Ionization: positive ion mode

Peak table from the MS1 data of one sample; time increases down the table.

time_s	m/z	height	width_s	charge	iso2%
1117	137.964	1.9e1	34	-	-
1117	401.746	1.2e1	10	-	-
1117	133.972	5.1e0	4	-	-
1118	155.971	9.1e0	6	-	-
1118	667.574	7.1e0	7	-	-
1118	462.738	3.0e0	12	-	-
1119	263.821	6.1e0	7	-	-
1120	223.064	8.1e0	13	-	-
1121	256.861	8.1e0	9	-	-
1121	546.628	6.1e0	8	-	-
1121	607.698	5.1e0	8	-	-
1121	278.888	5.1e0	7	-	-
1121	119.974	4.1e0	7	-	-
1122	250.861	8.1e0	11	-	-
1122	110.979	7.1e0	5	-	-
1122	497.764	5.1e0	7	-	-
1124	549.659	7.1e0	5	-	-
1124	475.730	5.1e0	12	-	-
1124	127.972	4.1e0	13	-	-
1125	144.967	1.7e1	8	-	-
1125	183.966	9.1e0	10	-	-
1125	431.738	7.1e0	5	-	-
1126	221.080	1.1e1	8	-	-
1126	386.845	1.1e1	11	-	-
1126	116.952	9.1e0	4	-	-
1127	330.856	1.2e1	6	-	-
1128	139.959	1.1e1	12	-	-
1129	125.969	1.4e1	8	-	-
1129	102.962	9.1e0	8	-	-
1129	110.976	5.1e0	4	-	-
1129	611.647	4.1e0	8	-	-
1131	281.051	1.2e1	10	-	-
1131	291.822	1.1e1	8	-	-
1132	382.842	1.0e1	9	-	-
1133	116.952	1.5e1	10	-	-
1133	223.068	1.1e1	6	-	-
1133	142.960	9.9e0	15	-	-
1134	262.895	5.1e0	8	-	-
1134	119.977	4.1e0	7	-	-
1135	140.949	2.0e1	17	-	-
1135	332.851	7.9e0	17	-	-
1135	525.697	7.1e0	9	-	-
1135	608.677	5.1e0	10	-	-
1137	140.953	1.7e1	9	-	-
1137	308.883	6.1e0	11	-	-
1138	188.979	7.1e0	14	-	-
1139	304.857	1.2e1	11	-	-
1139	221.090	9.1e0	8	-	-
1140	452.759	8.1e0	11	-	-
1140	179.071	5.1e0	7	-	-
1141	444.756	1.1e1	5	-	-
1142	113.941	1.2e1	19	-	-
1142	577.647	6.1e0	4	-	-
1142	326.851	5.1e0	4	-	-
1142	564.633	5.1e0	10	-	-
1143	113.962	1.1e1	12	-	-
1143	102.963	9.0e0	12	-	-
1144	223.065	1.4e1	12	-	-
1144	103.964	1.4e1	13	-	-
1144	283.851	1.0e1	9	-	-
1144	306.896	9.2e0	8	-	-
1145	287.840	1.5e1	7	-	-
1145	163.939	1.4e1	7	-	-
1145	291.829	1.2e1	10	-	-
1145	118.943	6.4e0	12	-	-
1146	140.957	1.1e1	10	-	-
1146	155.970	1.1e1	7	-	-
1147	126.969	9.4e0	9	-	-
1147	382.834	9.1e0	15	-	-
1148	161.970	1.3e1	6	-	-
1148	130.965	1.3e1	5	-	-
1148	244.887	6.1e0	10	-	-
1148	223.986	6.1e0	10	-	-
1149	300.859	1.0e1	8	-	-
1151	113.939	1.0e1	9	-	-
1151	548.663	6.1e0	11	-	-
1151	340.828	5.5e0	12	-	-
1151	540.652	5.1e0	8	-	-
1152	391.275	5.1e0	12	-	-
1153	144.962	1.5e1	16	-	-
1153	140.951	1.2e1	6	-	-
1153	647.593	4.1e0	5	-	-
1155	112.959	4.1e0	12	-	-
1156	163.939	1.5e1	8	-	-
1156	185.990	1.4e1	5	-	-
1156	434.732	7.1e0	8	-	-
1157	135.944	1.5e1	21	-	-
1157	113.942	9.1e0	8	-	-
1157	126.970	8.8e0	9	-	-
1157	298.856	8.4e0	9	-	-
1157	302.845	7.1e0	9	-	-
1157	138.978	5.1e0	8	-	-
1158	342.814	7.1e0	10	-	-
1158	378.857	4.1e0	9	-	-
1159	113.969	1.1e1	12	-	-
1159	201.004	3.0e0	8	-	-
1160	144.965	2.1e1	9	-	-
1162	223.064	1.4e1	6	-	-
1162	161.974	1.2e1	12	-	-
1162	100.973	8.7e0	14	-	-
1165	146.953	1.6e1	10	-	-
